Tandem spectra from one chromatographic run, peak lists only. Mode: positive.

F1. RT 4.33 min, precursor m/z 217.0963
strong (>30%): 217.0990 105.0335
medium (5-30%): 85.0690 131.9877 179.0416 206.0879 171.9893 190.9549 193.0995 96.0599 128.9486
weak (<5%): 129.0688 137.0299 195.0479

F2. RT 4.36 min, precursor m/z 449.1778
strong (>30%): 449.1768
medium (5-30%): 333.0938
weak (<5%): 334.0974 289.1412 291.1611 233.0840 431.3136 447.2778 290.1660 447.2325 411.2406 232.0558 405.2036 215.0770

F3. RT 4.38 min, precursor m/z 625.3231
strong (>30%): 625.3257 482.2270 500.2353
medium (5-30%): 622.2900 622.0344 464.2299 501.2507 623.2898 365.1467 623.3387 574.6617 595.2512 273.1232 338.1151

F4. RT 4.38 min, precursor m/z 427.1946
strong (>30%): 149.0590
medium (5-30%): 117.0929 159.0627 293.1007 163.0740 147.1151 176.9040 425.2217 351.1436 105.0287 159.1273 137.1011 193.0811 139.0590

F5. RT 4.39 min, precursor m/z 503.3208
strong (>30%): 503.3148 233.0770
medium (5-30%): 261.1117 482.2564 202.1006 163.1512 463.2284 216.0985 304.1662 501.2577 359.0981 299.1368 223.1211 202.1322

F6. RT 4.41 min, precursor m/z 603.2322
strong (>30%): 365.1376 603.2309
medium (5-30%): 299.1379 480.1656 301.1540 337.1025 366.1399 300.1428 261.1109 303.1387 301.1158 601.2814 328.0795 330.1008

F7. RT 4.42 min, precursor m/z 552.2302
strong (>30%): 529.2167 413.2346 493.1911 511.2030
medium (5-30%): 530.2172 395.2295 431.2400 531.2112 414.2348 549.3788 512.2040 396.2240 397.2448 279.1557

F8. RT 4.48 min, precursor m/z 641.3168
strong (>30%): 516.2309 301.1540 641.3160
medium (5-30%): 517.2437 429.1656 431.1832 302.1628 285.1231 401.1711 430.1642 303.1578 328.1409 257.1300 432.1770

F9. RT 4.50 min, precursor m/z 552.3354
strong (>30%): 529.2178 552.3308 413.2358 530.2178 395.2238 511.2036 493.1979
medium (5-30%): 549.3779 547.2316 431.2430 531.2094 550.3367 180.1026 549.2931

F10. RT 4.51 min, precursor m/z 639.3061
strong (>30%): 516.2385 639.3026 301.1570 431.1781 429.1660 517.2377
medium (5-30%): 329.1483 303.1418 258.1288 433.1896 302.1562 257.1292 259.1431 240.1247

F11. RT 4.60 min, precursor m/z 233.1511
strong (>30%): 233.1527
medium (5-30%): 105.0367 216.0776 216.1137 93.0690 150.9390 134.9888 191.0208 161.1787 186.9916 218.0682 107.0826 108.0837 210.0917

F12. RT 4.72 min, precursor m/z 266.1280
strong (>30%): 210.0638 182.0345 163.0064 191.0391 219.0553 237.0643 140.0054
medium (5-30%): 89.0234 149.0082 238.0979 249.1806 154.0020 168.0364 197.1978

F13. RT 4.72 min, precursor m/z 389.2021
strong (>30%): 266.1287 163.0094 210.0636 238.0963 389.1969
medium (5-30%): 219.0514 154.0034 353.2526 266.0999 149.0628 201.0414 387.2267 182.0344 321.1238

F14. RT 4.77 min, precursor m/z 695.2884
strong (>30%): 695.2882
medium (5-30%): 635.2731 403.2545 395.1870 636.2646 278.1760 154.0798 260.1720 184.0741 303.1693 516.2338 165.0873 276.1673 575.2494

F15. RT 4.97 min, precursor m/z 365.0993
strong (>30%): 365.1018
medium (5-30%): 251.0303 363.2116
weak (<5%): 123.0815 335.6981 191.0692 241.0828 149.0494 187.1445 329.1603 271.2126 227.1799 196.1339 217.0754

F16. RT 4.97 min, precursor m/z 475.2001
strong (>30%): 163.0757 475.2056 149.0577
medium (5-30%): 193.0846 117.0895 473.2968 89.0604 473.3403 320.1085 164.0795 275.1346 105.0335 163.0509 355.1579

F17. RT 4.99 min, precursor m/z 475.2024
strong (>30%): 163.0743 475.2089
medium (5-30%): 149.0241 415.1905 473.2856 149.0576 473.2546 261.1122 472.2709 237.0737 168.1005 281.1712 154.1503 234.0832

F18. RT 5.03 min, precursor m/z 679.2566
strong (>30%): 365.1363 337.1029
medium (5-30%): 366.1360 338.1136
weak (<5%): 677.4314 341.1945 121.0657 335.2232 381.1275 363.1833 396.1810 411.2650 413.2627 359.2014

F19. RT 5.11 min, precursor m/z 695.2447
strong (>30%): 381.1309
medium (5-30%): 337.1067 382.1329 338.1065 383.1398 365.1328
weak (<5%): 349.1875 693.3545 381.0734 149.0596 135.0792 337.2370 335.2155 693.4324

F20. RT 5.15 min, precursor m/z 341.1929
strong (>30%): 341.1915 163.0757
medium (5-30%): 339.1102 105.0339 149.0628 95.0870 271.0662 269.1416
weak (<5%): 141.0953 81.0680 96.0888 97.1004 210.1435 311.1572

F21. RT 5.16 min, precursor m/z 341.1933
strong (>30%): 341.1930 163.0746
medium (5-30%): 105.0338 339.1174
weak (<5%): 269.1330 339.2508 285.1343 275.7674 325.0256 239.0144 244.2106 253.2112 321.2444 93.0705

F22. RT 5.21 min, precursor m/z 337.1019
strong (>30%): 337.1046
medium (5-30%): 335.2226
weak (<5%): 151.0776 149.0779 191.8528 257.2714 198.2474 247.0809 136.9330 221.1091 220.1400 321.2008 142.0797 294.8468

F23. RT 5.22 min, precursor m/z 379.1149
strong (>30%): 379.1198
medium (5-30%): 203.0788 377.2216 164.0789 348.2860 361.2290 105.0422 225.1118 327.2307 99.0457 150.0642 155.1095 199.0870 213.1221

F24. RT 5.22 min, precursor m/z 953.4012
strong (>30%): 953.4069
medium (5-30%): 893.3740 894.3774 391.2277 451.2423 165.0718 159.0806 895.3795 854.9752 143.0817 393.1913 834.3721 653.2849 304.1803

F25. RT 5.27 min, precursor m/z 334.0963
strong (>30%): 149.0594
medium (5-30%): 334.0967 150.0630 105.0334

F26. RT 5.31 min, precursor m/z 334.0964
strong (>30%): 149.0596
medium (5-30%): 334.0970 150.0632 105.0335 215.0226
weak (<5%): 197.0118

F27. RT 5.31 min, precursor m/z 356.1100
strong (>30%): 149.0598 356.1115
medium (5-30%): 105.0336 311.0803 197.0114
weak (<5%): 215.0216 285.0642 160.9932 217.0611 106.0356 208.0570

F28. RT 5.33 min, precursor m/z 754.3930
strong (>30%): 440.2769 299.2579 441.2106
medium (5-30%): 441.2812 337.1041 300.2635 422.2655 149.0603 268.2633
weak (<5%): 442.2808 442.2112 379.2232 338.1046 441.1646

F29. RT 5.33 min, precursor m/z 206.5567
strong (>30%): 105.0333 197.0129
medium (5-30%): 195.0486 204.0531 178.9943 198.0117 160.9891 148.0893 165.1145 181.0137 195.0066 78.0407 159.1210
weak (<5%): 123.0791

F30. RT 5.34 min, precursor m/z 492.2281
strong (>30%): 334.0970
medium (5-30%): 149.0591 335.0992 475.1048 105.0330 215.0225 197.0127
weak (<5%): 389.0928 179.0009 267.0546 371.0798 160.9921 150.0640 476.1087

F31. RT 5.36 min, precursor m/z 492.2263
strong (>30%): 334.0967
medium (5-30%): 149.0587 335.1009 475.1090 105.0331 215.0224
weak (<5%): 197.0132 160.9909 371.0820 389.0896 476.1090 184.0730 285.0648 179.0005

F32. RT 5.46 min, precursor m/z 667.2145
strong (>30%): 337.1047
medium (5-30%): 338.1090 339.2516 373.2267 353.0978 355.2128 233.0784
weak (<5%): 351.2163 391.2389 340.2612 374.2300 337.2348

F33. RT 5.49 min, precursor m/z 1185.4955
strong (>30%): 1185.4967
medium (5-30%): 1065.4508 1125.4614 1126.4745
weak (<5%): 1005.4219 1066.4490 1127.4917 945.4106 825.3734 885.3706 143.0842 1006.4194 1181.5293 624.3196

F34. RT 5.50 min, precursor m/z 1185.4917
strong (>30%): 1185.4987
medium (5-30%): 1125.4769 1005.4382 1065.4557 1066.4613 945.4048 1126.4795
weak (<5%): 1006.4485 1067.4590 443.2599 503.2844 179.0832 117.0684 1127.4707

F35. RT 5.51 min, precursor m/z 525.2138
strong (>30%): 525.2065
medium (5-30%): 305.0994 157.0830 261.1110 523.3676 523.3953
weak (<5%): 409.1212 149.0585 150.0663 507.3590 522.3436 151.1104 253.1323 306.1013

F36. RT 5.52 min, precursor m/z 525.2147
strong (>30%): 525.2114
medium (5-30%): 261.1089 305.0996 409.1209 403.1698
weak (<5%): 523.2952 507.3295 523.3478 353.1962 99.0824 81.0764 157.0845 163.0833 253.1423

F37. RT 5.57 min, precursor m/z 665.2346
strong (>30%): 351.1209 337.1059
medium (5-30%): 352.1249 338.1063
weak (<5%): 353.1324 351.2130

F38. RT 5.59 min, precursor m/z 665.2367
strong (>30%): 351.1197 337.1049
medium (5-30%): 352.1226 338.1052
weak (<5%): 353.1246

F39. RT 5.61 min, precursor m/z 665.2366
strong (>30%): 351.1201 337.1043
medium (5-30%): 352.1231 338.1087
weak (<5%): 353.1247 339.1040 335.1230

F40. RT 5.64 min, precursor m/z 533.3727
strong (>30%): 533.3691 149.0596 307.1150
medium (5-30%): 193.0874 531.3653 150.0628 308.1162 351.1516
weak (<5%): 149.0241 530.7004 531.3056 105.0319 155.0940 499.3114

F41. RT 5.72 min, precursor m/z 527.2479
strong (>30%): 527.2426 511.3833
medium (5-30%): 512.3881 525.2994 377.2561 507.3704 407.2098 267.1270 163.0776 133.0848 307.1125 467.2336 185.1315 93.0716

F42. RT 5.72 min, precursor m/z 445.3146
strong (>30%): 445.3177
medium (5-30%): 149.0586 146.0926 201.1613
weak (<5%): 143.0903 330.0603 409.3692 125.0960 422.1980 443.3564 121.1004 157.0668 168.0753 311.0484

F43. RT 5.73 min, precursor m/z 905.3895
strong (>30%): 905.3890
medium (5-30%): 291.1148 209.1303 845.3947 726.3345 131.0856 903.5692 785.3534 846.3774 238.1202 545.2738 902.5200 540.3177 616.3822

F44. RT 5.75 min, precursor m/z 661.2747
strong (>30%): 347.1583 337.1060
medium (5-30%): 345.1800 348.1641 291.0967 338.1136 346.1787
weak (<5%): 301.8548 348.2234 315.2406 345.9555 405.1665 365.1412 347.0717

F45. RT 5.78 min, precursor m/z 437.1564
strong (>30%): 437.1561
medium (5-30%): 173.1348 435.2723 435.3144 149.1309 331.2122 139.1198 142.9447 95.0825 234.1319 182.1040 435.1660 155.0855 296.2559

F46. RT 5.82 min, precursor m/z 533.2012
strong (>30%): 362.1276
medium (5-30%): 503.1369 163.0753 105.0330 363.1292 504.1417
weak (<5%): 197.0108 362.0618 215.0246 364.1239 521.1462 505.1427 164.0798

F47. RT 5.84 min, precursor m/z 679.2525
strong (>30%): 337.1042 365.1367
medium (5-30%): 338.1075 366.1381
weak (<5%): 339.1107 676.4100

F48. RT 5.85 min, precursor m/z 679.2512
strong (>30%): 337.1050 365.1363
medium (5-30%): 338.1078 366.1398 676.4047
weak (<5%): 339.1113 676.9035 677.4094

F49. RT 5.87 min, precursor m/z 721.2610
strong (>30%): 365.1358 379.1160
medium (5-30%): 163.0749 366.1370 380.1198
weak (<5%): 379.0772 164.0809 717.9547 381.1223 367.1362 105.0337

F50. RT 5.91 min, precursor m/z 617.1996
strong (>30%): 617.1993
medium (5-30%): 614.3716 365.1393 614.3061 615.4222 87.0415 613.4114 603.3942 145.0928 296.0390 275.0939 271.2565 161.1023 614.4514

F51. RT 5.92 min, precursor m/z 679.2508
strong (>30%): 365.1366 337.1043
medium (5-30%): 366.1398 338.1088 367.1407
weak (<5%): 335.2212 676.4048 339.1111

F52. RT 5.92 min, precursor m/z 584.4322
strong (>30%): 242.2843
medium (5-30%): 362.1291 243.2879
weak (<5%): 363.1330 503.1354 582.3657 163.0750 581.3715

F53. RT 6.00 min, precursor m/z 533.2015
strong (>30%): 362.1284
medium (5-30%): 163.0747 503.1382 363.1306 105.0335 399.1108
weak (<5%): 521.1467 301.1087 504.1424 215.0218 179.0018 197.0119 164.0787 149.0592

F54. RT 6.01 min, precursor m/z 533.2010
strong (>30%): 362.1281
medium (5-30%): 163.0754 363.1306 503.1387 105.0335 399.1116
weak (<5%): 504.1426 521.1488 301.1097 197.0133 215.0223 179.0014

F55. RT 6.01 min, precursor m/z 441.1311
strong (>30%): 163.0755
medium (5-30%): 101.0700 164.0791 105.0324 343.1527
weak (<5%): 439.2860 438.7899

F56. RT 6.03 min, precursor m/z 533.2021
strong (>30%): 362.1279
medium (5-30%): 163.0752 503.1380 363.1311 105.0333 521.1461 399.1117
weak (<5%): 301.1108 215.0225 197.0119 504.1423 400.1133 179.0020

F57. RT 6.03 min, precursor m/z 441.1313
strong (>30%): 163.0753
medium (5-30%): 101.0713 105.0348 164.0802
weak (<5%): 343.1602 344.1515 311.0586

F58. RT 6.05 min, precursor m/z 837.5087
strong (>30%): 837.5042 835.5286 835.0264
medium (5-30%): 133.0853 89.0619 177.1134
weak (<5%): 247.2030 365.1371 291.2363 833.5351 243.1507 265.1673 834.4861 683.4045

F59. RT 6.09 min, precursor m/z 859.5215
strong (>30%): 859.5159 857.5413 857.0388
medium (5-30%): 133.0850 89.0596 177.1127
weak (<5%): 247.2050 291.2311 144.0755 856.5014 121.0640 855.0637 407.2086 855.5801

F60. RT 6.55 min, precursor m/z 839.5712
strong (>30%): 839.5712
weak (<5%): 835.6191 836.6205 501.2567 133.0853 89.0600 837.6218

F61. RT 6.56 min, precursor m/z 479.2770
strong (>30%): 219.0054 479.2760 136.9994 349.1418 405.2041 465.3789
medium (5-30%): 191.0106 423.2140 293.0801 275.0677 237.0147 200.9955 193.0625 220.0077

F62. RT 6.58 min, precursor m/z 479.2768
strong (>30%): 219.0051 479.2751 465.3786 136.9992 349.1397
medium (5-30%): 405.2039 191.0103 423.2164 89.0590 283.1735 293.0776 237.0170 193.0635 200.9944

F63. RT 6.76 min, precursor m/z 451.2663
strong (>30%): 451.2667
weak (<5%): 229.1584 435.3279 395.2061 189.1636 413.3767 207.1741 351.2013 89.0567 133.0832 449.2458 103.0406 437.3437 147.1156

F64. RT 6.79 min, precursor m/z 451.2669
strong (>30%): 451.2662
weak (<5%): 435.3668 449.2531 133.0863 395.1783 143.0687 434.2173 417.3302 109.0649 95.0843 225.0860 310.8338 123.0774 127.1132

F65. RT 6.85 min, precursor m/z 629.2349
strong (>30%): 629.2364
medium (5-30%): 409.1241 325.1981 261.1088 611.4832
weak (<5%): 89.0605 507.2018 133.0869 410.1223 337.1080 338.1091 312.2563 287.0919 177.1145

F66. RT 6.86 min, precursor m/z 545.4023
strong (>30%): 545.4024
medium (5-30%): 543.3880
weak (<5%): 543.3489 542.4470 133.1026 337.0674 337.1063 393.1557 325.2440 265.1527 161.1298 279.0924 503.3123 458.8180

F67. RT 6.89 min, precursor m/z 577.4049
strong (>30%): 575.4141 397.3474
medium (5-30%): 398.3541 577.4122 337.1036
weak (<5%): 415.3549 365.1358 399.3465

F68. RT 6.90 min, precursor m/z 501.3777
strong (>30%): 501.3760 499.3755
weak (<5%): 498.2743 485.3440 149.0564 115.0745 271.2247 350.3220 89.0613 453.2445 231.0876 226.1431 232.1293 436.1831

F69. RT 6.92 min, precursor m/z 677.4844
strong (>30%): 677.4820 365.1357
medium (5-30%): 337.1062 366.1366
weak (<5%): 338.1098 674.5259 367.1466 366.1052 675.4341 177.1145 525.3313 663.6050 236.1631 397.2362

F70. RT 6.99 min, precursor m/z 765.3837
strong (>30%): 451.2678 337.1043
medium (5-30%): 452.2716
weak (<5%): 338.1096 761.5148 227.1272 761.9758 449.2399 763.5275 763.3884

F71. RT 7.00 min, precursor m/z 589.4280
strong (>30%): 589.4297
medium (5-30%): 409.3480
weak (<5%): 410.3525 586.4453 587.3777 587.4196 173.1389 411.3564 587.4869 177.1136 89.0579 389.1724 587.9191 457.8289

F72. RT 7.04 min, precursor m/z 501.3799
strong (>30%): 501.3759
medium (5-30%): 499.3757
weak (<5%): 482.3849 95.0849 499.2976 483.3959 155.0100 465.3741 136.0711 319.2607 97.1034 249.1007 101.0564 133.0901

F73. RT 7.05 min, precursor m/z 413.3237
strong (>30%): 413.3247
medium (5-30%): 411.3632
weak (<5%): 161.0957 135.1185 149.0620 123.1180 411.2787 397.3400 175.1066 163.1494 95.0851 161.1272 115.0539 275.2661

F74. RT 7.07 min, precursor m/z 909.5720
strong (>30%): 909.5748
medium (5-30%): 905.6158 87.0466 907.5641 906.6199 863.5688 906.9943 139.0750 905.5198 907.0390 906.0004 864.5790 177.1372 888.5251

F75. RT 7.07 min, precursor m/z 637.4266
strong (>30%): 634.4597 637.4263 337.1061 325.1974 633.4559
medium (5-30%): 635.4574 635.4021 338.1049 326.1982 633.9633 214.1105
weak (<5%): 635.3344 327.1978 634.3663

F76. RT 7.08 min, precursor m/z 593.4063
strong (>30%): 590.4352 593.4044
medium (5-30%): 397.3462 591.4383 589.4363 415.3569 591.3812 590.8823 535.2366 413.3846 516.9766 314.1310 105.0335 133.0847

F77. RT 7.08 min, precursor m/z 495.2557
strong (>30%): 495.2579
medium (5-30%): 439.1988 229.0481 155.0100 383.1315 479.3922 173.0204
weak (<5%): 211.0941 423.2849 151.1449 127.1103 440.1975 439.3591 457.3612

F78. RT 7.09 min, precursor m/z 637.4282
strong (>30%): 637.4272 634.4575 325.1986 337.1061 635.4588
medium (5-30%): 633.4472 635.4054 338.1014 325.2733 326.2758 635.8801 135.0820 326.1968
weak (<5%): 331.2315

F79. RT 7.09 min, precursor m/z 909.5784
strong (>30%): 909.5785
medium (5-30%): 907.5562 597.2888 905.6262 306.2848 863.5594 135.0994 179.0842 905.5851 864.5756 421.3122 906.5825 768.1437 906.6649

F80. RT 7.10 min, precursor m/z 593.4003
strong (>30%): 593.4026 590.4335 411.3610 393.3511
medium (5-30%): 591.4299 412.3636 591.3066 429.3726 397.3559 211.1443 413.3617 133.1010 589.4291
weak (<5%): 395.3664

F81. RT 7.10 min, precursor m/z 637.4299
strong (>30%): 637.4292 325.1991 337.1031 634.4615
medium (5-30%): 635.4673 509.2710 635.4253 338.1112 633.4528 115.0180 326.1979
weak (<5%): 325.2761 337.0650 234.1156

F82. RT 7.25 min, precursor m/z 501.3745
strong (>30%): 501.3770
medium (5-30%): 499.3746
weak (<5%): 498.2846 498.3683 499.2736 315.1780 223.0238 142.9485 81.0720 409.2759 484.3650 165.1609 227.1275 442.2252

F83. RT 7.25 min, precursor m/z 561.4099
strong (>30%): 559.3788 117.0887
medium (5-30%): 175.1309 204.1528 108.0839 233.1707 166.1260 559.2858 291.2228 309.2359 558.3979 558.4459 157.1245 193.1483

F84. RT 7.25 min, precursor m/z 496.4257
strong (>30%): 441.2122 479.3958 385.1471 442.2207 494.5652
medium (5-30%): 493.3296 283.1761 494.3355 374.2294 480.4012 133.0852 329.0873 386.1503 295.2279

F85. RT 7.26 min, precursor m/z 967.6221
strong (>30%): 967.6233
medium (5-30%): 87.0425 963.6588 965.5654 497.2792 964.6476 921.6429 923.6219 747.4614 429.3193 921.5977 951.6612 952.6602
weak (<5%): 415.8286

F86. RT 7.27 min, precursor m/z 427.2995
strong (>30%): 425.2857 427.3010
medium (5-30%): 425.3665
weak (<5%): 147.1172 425.1992 225.0729 308.3510 406.7272 410.2875 140.1165 153.1295 151.1131 219.1458 229.1684

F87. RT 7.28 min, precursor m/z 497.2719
strong (>30%): 497.2733
medium (5-30%): 441.2019 495.3308 494.5671 329.0804 177.1099 479.3679 495.2592
weak (<5%): 135.1156 97.1006 385.1404 183.1721 133.1029 439.2113

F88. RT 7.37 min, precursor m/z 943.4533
strong (>30%): 601.3134
medium (5-30%): 602.3160 315.0971 603.3207 527.2394
weak (<5%): 481.2748 259.0325 939.6531 601.2051 483.3813 499.2631 471.1724

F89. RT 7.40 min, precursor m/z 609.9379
strong (>30%): 117.0897 429.3727 609.9291 607.4240 215.1440 279.2362 608.4344 186.1257 244.1648 302.2009 601.4203 175.1321 273.1844 331.2261

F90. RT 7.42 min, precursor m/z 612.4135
strong (>30%): 612.4158
medium (5-30%): 610.4445 175.1315 215.1443 273.1960 186.1252 244.1660
weak (<5%): 609.3983 297.2569 117.0888 601.4232 487.1718 609.9351 609.8940

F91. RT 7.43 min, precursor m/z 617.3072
strong (>30%): 617.3062
medium (5-30%): 269.1371 614.4161 615.4514 613.9189 561.2471 315.0943
weak (<5%): 613.4178 259.0341 316.1046 167.0683 331.0978 487.1664 389.1810

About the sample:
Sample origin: Homo sapiens
MS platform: maXis
Study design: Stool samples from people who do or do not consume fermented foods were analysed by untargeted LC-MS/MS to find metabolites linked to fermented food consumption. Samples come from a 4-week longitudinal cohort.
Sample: material: feces
Dataset: Danone fermentation study
